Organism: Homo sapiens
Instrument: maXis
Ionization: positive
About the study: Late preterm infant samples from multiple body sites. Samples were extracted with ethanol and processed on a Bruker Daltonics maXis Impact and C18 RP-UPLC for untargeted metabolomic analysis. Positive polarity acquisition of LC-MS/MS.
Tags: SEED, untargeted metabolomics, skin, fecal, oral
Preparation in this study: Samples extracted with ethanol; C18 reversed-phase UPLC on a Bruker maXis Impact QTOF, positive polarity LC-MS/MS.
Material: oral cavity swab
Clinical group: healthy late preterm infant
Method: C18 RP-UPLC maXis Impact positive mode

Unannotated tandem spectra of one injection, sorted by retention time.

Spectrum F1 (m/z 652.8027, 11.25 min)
mass/charge  norm. int.
621.426  88
563.379  132
505.335  151
487.315  43
447.294  182
429.283  43
390.247  52
389.252  105
371.240  43
338.107  172
337.105  999
331.214  50
233.175  219
215.161  67
186.126  68
176.139  54
175.134  320
166.127  125
157.124  162
157.102  47
137.108  135
117.091  287
115.075  148
108.086  308
99.081  136
87.045  191
81.032  52
79.066  72

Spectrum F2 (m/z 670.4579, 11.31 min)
mass/charge  norm. int.
668.795  106
668.461  314
668.127  657
667.792  999
667.457  958
621.421  21
563.379  22
447.293  22
365.146  20
203.091  23
174.073  23

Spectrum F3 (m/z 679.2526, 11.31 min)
mass/charge  norm. int.
677.461  51
677.122  128
676.789  176
663.463  41
621.413  54
607.391  67
563.374  44
551.327  58
524.334  39
505.336  72
467.811  61
467.312  54
447.295  74
445.273  51
387.233  60
371.232  39
366.142  257
365.136  999
338.110  97
337.105  638
249.065  51
233.170  52
233.113  38
186.125  43
174.076  49
117.090  92
115.076  84
99.080  82

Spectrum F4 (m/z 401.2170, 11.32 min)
mass/charge  norm. int.
399.310  999
354.675  54
354.179  114
353.679  263
353.179  313
352.679  798
345.663  52
345.165  56
344.666  124
328.035  94
325.151  89
291.080  42
278.081  56
271.110  77
266.099  97
265.109  58
264.101  189
262.048  90
250.064  144
248.068  205
246.092  89
230.061  47
208.039  102
191.144  149
163.076  56
147.115  144
116.972  71
115.963  54

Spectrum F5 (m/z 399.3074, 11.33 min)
mass/charge  norm. int.
399.308  999
354.682  39
354.180  53
353.679  106
353.180  161
352.680  851
344.662  47
329.043  34
328.037  79
324.652  212
291.077  41
278.084  63
271.109  86
266.100  71
265.057  46
264.101  227
262.048  51
250.055  38
248.072  246
246.088  58
208.040  78
192.143  38
191.144  53
147.117  99
133.978  36
116.973  45
115.966  44

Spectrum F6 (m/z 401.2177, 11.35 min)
mass/charge  norm. int.
399.309  999
354.680  75
354.177  133
354.135  44
353.677  205
353.182  274
352.678  529
345.661  74
345.163  55
344.666  82
329.043  36
325.153  59
271.113  45
266.095  81
264.102  184
250.067  83
250.045  40
249.074  41
248.072  261
246.093  65
232.053  36
208.040  39
191.144  67
147.117  97
137.991  39
133.975  36
117.959  41
115.964  114

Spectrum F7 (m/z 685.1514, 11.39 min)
mass/charge  norm. int.
679.459  805
622.423  345
621.419  598
563.380  501
561.365  253
505.329  694
496.328  341
467.303  260
466.303  371
447.293  999
445.278  450
438.790  439
438.289  724
409.769  281
409.268  604
389.251  502
387.240  327
380.748  259
380.242  428
371.244  256
342.220  266
233.175  348
232.114  376
186.122  332
175.133  547
157.101  284
117.091  733
115.076  550

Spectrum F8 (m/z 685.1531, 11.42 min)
mass/charge  norm. int.
679.462  814
677.444  343
622.424  348
621.419  894
563.376  613
506.337  327
505.335  568
496.330  519
467.308  299
448.300  295
447.293  930
438.790  316
438.290  753
437.278  278
409.769  269
409.266  711
389.252  499
380.747  304
380.248  575
371.243  386
313.198  305
233.176  477
186.123  507
175.132  465
157.123  390
117.091  999
115.074  295
99.081  330

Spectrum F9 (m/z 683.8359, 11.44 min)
mass/charge  norm. int.
680.466  434
679.460  999
622.424  300
621.416  754
563.374  644
554.375  289
505.337  949
496.830  311
496.327  451
467.808  291
467.311  591
448.303  297
447.292  925
438.791  372
438.289  772
409.770  458
409.266  656
389.251  910
380.749  278
380.246  574
366.141  339
331.209  519
313.202  347
233.175  524
175.131  528
157.122  348
157.104  382
117.091  718

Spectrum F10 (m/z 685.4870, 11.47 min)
mass/charge  norm. int.
680.464  413
679.459  882
621.422  708
563.375  766
554.377  285
525.350  578
505.334  820
496.833  295
496.330  506
467.811  393
467.309  550
448.294  314
447.292  999
438.792  406
438.287  790
409.768  314
409.267  760
389.250  715
380.750  357
380.245  469
371.240  301
313.199  320
233.173  352
186.124  444
175.132  593
157.121  415
157.106  323
117.091  788

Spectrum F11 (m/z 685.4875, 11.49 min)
mass/charge  norm. int.
680.464  297
679.461  958
622.424  331
621.419  811
563.377  835
525.853  314
525.348  374
506.337  290
505.337  890
496.834  284
496.329  657
467.812  410
467.311  615
447.292  999
438.790  317
438.286  779
409.768  427
409.267  613
389.250  770
380.747  309
380.245  554
351.225  292
313.198  281
233.176  332
186.124  478
175.132  640
157.122  348
117.091  496

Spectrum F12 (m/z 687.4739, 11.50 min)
mass/charge  norm. int.
687.473  999
680.463  59
679.461  134
621.419  124
563.378  119
554.373  49
525.850  51
525.354  72
505.334  129
496.835  62
496.331  113
467.810  62
467.309  115
447.292  172
438.791  81
438.289  135
409.770  62
409.268  142
389.251  114
380.247  99
371.240  48
351.227  50
331.206  49
313.199  53
186.124  72
175.133  71
117.090  76
99.081  50
